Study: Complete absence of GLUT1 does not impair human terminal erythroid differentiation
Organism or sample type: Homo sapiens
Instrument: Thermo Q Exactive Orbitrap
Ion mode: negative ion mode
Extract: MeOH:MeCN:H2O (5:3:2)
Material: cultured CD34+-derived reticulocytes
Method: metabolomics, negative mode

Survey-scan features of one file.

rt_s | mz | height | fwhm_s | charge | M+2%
135 | 379.2158 | 3.7e4 | 2 | - | -
135 | 615.3601 | 2.5e4 | 11 | - | -
135 | 847.5490 | 2.0e4 | 3 | - | -
135 | 745.5013 | 1.9e4 | 4 | - | -
135 | 285.2070 | 1.7e4 | 3 | - | -
135 | 841.5783 | 1.6e4 | 15 | - | -
135 | 859.5334 | 1.4e4 | 5 | - | -
135 | 157.0493 | 1.3e4 | 7 | - | -
135 | 833.5178 | 1.2e4 | 3 | - | -
135 | 796.5502 | 1.1e4 | 3 | - | -
135 | 99.0071 | 8.4e3 | 4 | - | -
135 | 468.2342 | 1.7e4 | 23 | - | -
135 | 223.1697 | 1.3e4 | 5 | - | -
135 | 283.2277 | 2.7e4 | 11 | - | -
135 | 405.1226 | 1.6e4 | 6 | - | -
135 | 439.1823 | 1.0e4 | 6 | - | -
136 | 161.0992 | 2.0e4 | 6 | - | -
136 | 413.1661 | 1.4e4 | 8 | - | -
136 | 769.5026 | 6.1e4 | 3 | 1 | -
136 | 363.1847 | 3.9e4 | 17 | - | -
136 | 507.1902 | 2.0e4 | 11 | - | -
136 | 257.2119 | 1.8e4 | 2 | - | -
136 | 179.0551 | 1.3e4 | 13 | - | -
137 | 459.2060 | 4.5e4 | 2 | - | -
137 | 405.3039 | 4.2e4 | 14 | 1 | -
137 | 823.5488 | 3.8e4 | 7 | 1 | -
137 | 361.2778 | 2.8e4 | 21 | - | -
137 | 427.1814 | 2.3e4 | 8 | - | -
137 | 409.2614 | 2.2e4 | 8 | - | -
137 | 591.3903 | 1.8e4 | 3 | - | -
137 | 371.0656 | 1.6e4 | 4 | - | -
137 | 279.2328 | 1.2e4 | 3 | - | -
137 | 311.2590 | 1.2e4 | 10 | - | -
137 | 521.2190 | 1.1e4 | 11 | - | -
137 | 431.3191 | 1.0e4 | 6 | - | -
137 | 476.3857 | 9.8e3 | 8 | - | -
137 | 421.2810 | 9.8e3 | 3 | - | -
137 | 327.2542 | 9.8e3 | 3 | - | -
137 | 860.5401 | 9.5e3 | 3 | - | -
137 | 164.0203 | 7.7e3 | 4 | - | -
137 | 528.2727 | 7.4e4 | 3 | 1 | -
137 | 467.2318 | 5.5e4 | 23 | - | -
137 | 343.2670 | 4.1e4 | 16 | - | -
137 | 505.2118 | 3.5e4 | 2 | - | -
137 | 381.1957 | 2.9e4 | 4 | - | -
137 | 241.0385 | 2.7e4 | 2 | - | -
137 | 345.2831 | 2.4e4 | 17 | - | -
137 | 423.2699 | 2.1e4 | 26 | - | -
137 | 600.1097 | 1.5e4 | 2 | - | -
137 | 573.0905 | 1.5e4 | 2 | - | -
137 | 595.3725 | 1.1e4 | 3 | - | -
137 | 561.3797 | 1.0e4 | 4 | - | -
137 | 215.0322 | 8.6e3 | 3 | - | -
137 | 780.5913 | 8.6e3 | 3 | - | -
137 | 343.1704 | 5.5e4 | 16 | - | -
137 | 418.3435 | 3.6e4 | 39 | - | -
137 | 452.2936 | 1.5e4 | 29 | - | -
137 | 409.2719 | 1.4e4 | 8 | - | -
137 | 677.4489 | 1.2e4 | 23 | - | -
137 | 393.3122 | 1.1e4 | 9 | - | -
137 | 75.0071 | 1.0e4 | 5 | - | -
137 | 282.2518 | 9.2e3 | 3 | - | -
137 | 653.3580 | 8.8e3 | 6 | - | -
137 | 417.3042 | 7.9e3 | 2 | - | -
138 | 475.3210 | 2.4e4 | 2 | - | -
138 | 395.2437 | 7.8e4 | 3 | - | -
138 | 299.2226 | 3.0e4 | 2 | - | -
138 | 795.5181 | 2.9e4 | 4 | 1 | -
138 | 145.0314 | 9.1e3 | 3 | - | -
138 | 201.1124 | 8.1e3 | 5 | - | -
138 | 379.2438 | 7.2e3 | 2 | - | -
138 | 602.3335 | 5.1e4 | 2 | - | -
138 | 426.1868 | 4.2e4 | 17 | - | -
138 | 527.2532 | 2.7e4 | 9 | - | -
138 | 455.2677 | 2.6e4 | 27 | - | -
138 | 342.1766 | 2.4e4 | 10 | - | -
138 | 611.4024 | 1.3e4 | 4 | - | -
138 | 197.0135 | 1.1e4 | 7 | - | -
138 | 381.2600 | 1.0e4 | 6 | - | -
138 | 849.5641 | 9.5e3 | 4 | - | -
138 | 149.9932 | 8.1e3 | 5 | - | -
139 | 249.1856 | 4.0e4 | 2 | - | -
139 | 264.1604 | 2.8e4 | 3 | - | -
139 | 768.5507 | 1.0e4 | 5 | - | -
139 | 505.3751 | 4.0e4 | 2 | - | -
139 | 763.5116 | 1.3e4 | 6 | - | -
139 | 100.9660 | 1.3e4 | 8 | - | -
139 | 201.0760 | 9.6e3 | 4 | - | -
139 | 207.1383 | 8.1e3 | 2 | - | -
140 | 301.1660 | 3.8e4 | 2 | - | -
140 | 138.8887 | 2.7e4 | 6 | - | -
140 | 404.2914 | 2.5e4 | 14 | - | -
140 | 447.0636 | 2.3e4 | 2 | - | -
140 | 133.9903 | 1.2e4 | 10 | - | -
140 | 225.0070 | 1.2e4 | 2 | - | -
140 | 101.0592 | 9.8e3 | 6 | - | -
140 | 171.0652 | 8.5e3 | 6 | - | -
140 | 344.2703 | 8.4e3 | 4 | - | -
140 | 364.1859 | 8.1e3 | 3 | - | -
140 | 160.9342 | 5.7e4 | 38 | - | -
140 | 145.0493 | 2.4e4 | 2 | - | -
140 | 367.2242 | 2.2e4 | 7 | - | -
140 | 392.3196 | 2.2e4 | 32 | - | -
140 | 136.8973 | 2.0e4 | 8 | - | -
140 | 585.5281 | 1.8e4 | 27 | - | -
140 | 611.3290 | 1.6e4 | 21 | - | -
140 | 97.0643 | 9.3e3 | 2 | - | -
140 | 525.3106 | 9.0e3 | 4 | - | -
140 | 127.0386 | 8.9e3 | 5 | - | -
140 | 152.0341 | 7.0e3 | 3 | - | -
140 | 347.2606 | 1.7e4 | 4 | - | -
140 | 73.0279 | 1.1e4 | 7 | - | -
140 | 213.0551 | 9.2e3 | 4 | - | -
141 | 293.1756 | 5.3e4 | 4 | 1 | -
141 | 257.1391 | 7.2e3 | 3 | - | -
141 | 235.1700 | 1.3e4 | 2 | - | -
141 | 413.1666 | 1.0e4 | 4 | - | -
142 | 635.4790 | 6.0e4 | 2 | - | -
142 | 698.4704 | 5.9e4 | 9 | - | -
142 | 788.5213 | 3.0e4 | 14 | - | -
142 | 465.3070 | 2.8e4 | 20 | - | -
142 | 671.4524 | 2.5e4 | 4 | - | -
142 | 405.2860 | 2.3e4 | 23 | - | -
142 | 341.2696 | 1.4e4 | 2 | - | -
142 | 593.3923 | 1.3e4 | 14 | - | -
142 | 241.1078 | 1.0e4 | 8 | - | -
142 | 329.1906 | 3.3e4 | 2 | - | -
142 | 561.1589 | 6.8e4 | 2 | 1 | -
142 | 515.1530 | 3.2e4 | 2 | - | -
142 | 431.2117 | 2.1e4 | 4 | - | -
142 | 88.0388 | 1.2e4 | 8 | - | -
142 | 145.0857 | 1.1e4 | 5 | - | -
142 | 159.9412 | 9.0e3 | 5 | - | -
142 | 99.0436 | 8.9e3 | 8 | - | -
142 | 237.1493 | 8.8e3 | 4 | - | -
142 | 367.2436 | 7.5e3 | 4 | - | -
143 | 572.4811 | 3.4e4 | 6 | 1 | -
143 | 575.3143 | 1.4e4 | 3 | - | -
143 | 219.1749 | 1.0e4 | 1 | - | -
143 | 703.5979 | 7.9e4 | 36 | - | -
143 | 71.0122 | 3.2e4 | 29 | - | -
143 | 727.4427 | 3.2e4 | 1 | - | -
143 | 789.5259 | 2.1e4 | 8 | - | -
143 | 854.5912 | 1.8e4 | 13 | - | -
143 | 513.2371 | 1.7e4 | 27 | - | -
143 | 672.4558 | 1.5e4 | 4 | - | -
143 | 722.5121 | 1.3e4 | 4 | - | -
143 | 470.2867 | 1.3e4 | 25 | - | -
143 | 313.1648 | 1.0e4 | 9 | - | -
143 | 243.0530 | 6.6e4 | 2 | - | -
143 | 501.0859 | 6.1e4 | 1 | - | -
143 | 227.0216 | 5.1e4 | 2 | - | -
143 | 271.2278 | 4.6e4 | 2 | - | -
143 | 225.0615 | 4.3e4 | 2 | - | -
143 | 582.5101 | 3.6e4 | 7 | 1 | -
143 | 804.6128 | 1.7e4 | 3 | 1 | -
143 | 597.3680 | 1.6e4 | 14 | - | -
143 | 724.5286 | 1.5e4 | 6 | - | -
143 | 806.5833 | 1.4e4 | 29 | - | -
143 | 753.5620 | 1.4e4 | 19 | - | -
143 | 92.0201 | 1.3e4 | 2 | - | -
143 | 461.3482 | 9.4e3 | 2 | - | -
143 | 569.3284 | 9.3e3 | 4 | - | -
144 | 301.2171 | 7.9e4 | 2 | - | -
144 | 524.1116 | 2.4e4 | 2 | - | -
144 | 744.1403 | 1.6e4 | 7 | - | -
144 | 839.5625 | 1.6e4 | 14 | - | -
144 | 600.5039 | 1.3e4 | 3 | - | -
144 | 271.1185 | 1.0e4 | 6 | - | -
144 | 685.4626 | 5.7e4 | 10 | 1 | -
144 | 596.5258 | 5.0e4 | 8 | 1 | -
144 | 339.3265 | 5.0e4 | 5 | 1 | -
144 | 710.4710 | 4.9e4 | 6 | 2 | -
144 | 313.2171 | 4.0e4 | 1 | - | -
144 | 251.2014 | 3.9e4 | 2 | - | -
144 | 697.9653 | 3.3e4 | 2 | - | -
144 | 397.3321 | 1.9e4 | 4 | - | -
144 | 536.5050 | 1.6e4 | 4 | - | -
144 | 705.4795 | 1.4e4 | 5 | - | -
144 | 855.5926 | 1.4e4 | 3 | - | -
144 | 847.6271 | 1.3e4 | 1 | - | -
144 | 719.4890 | 1.3e4 | 3 | - | -
144 | 466.3097 | 1.3e4 | 6 | - | -
144 | 111.0073 | 9.7e3 | 3 | - | -
145 | 747.5167 | 1.4e4 | 6 | - | -
145 | 473.2200 | 1.2e4 | 26 | - | -
145 | 773.5340 | 6.3e4 | 6 | - | -
145 | 403.3245 | 6.0e4 | 42 | 1 | -
145 | 774.5413 | 5.5e4 | 6 | 1 | -
145 | 699.9805 | 5.0e4 | 7 | 2 | -
145 | 698.9720 | 4.6e4 | 7 | - | -
145 | 685.9647 | 4.3e4 | 4 | 1 | -
145 | 475.3826 | 4.1e4 | 24 | - | -
145 | 599.5006 | 3.6e4 | 5 | - | -
145 | 697.4620 | 3.4e4 | 7 | - | -
145 | 580.3592 | 2.9e4 | 29 | - | -
145 | 537.3826 | 2.3e4 | 13 | - | -
145 | 704.5978 | 2.2e4 | 32 | - | -
145 | 832.6069 | 1.8e4 | 12 | - | -
145 | 741.5237 | 1.3e4 | 15 | - | -
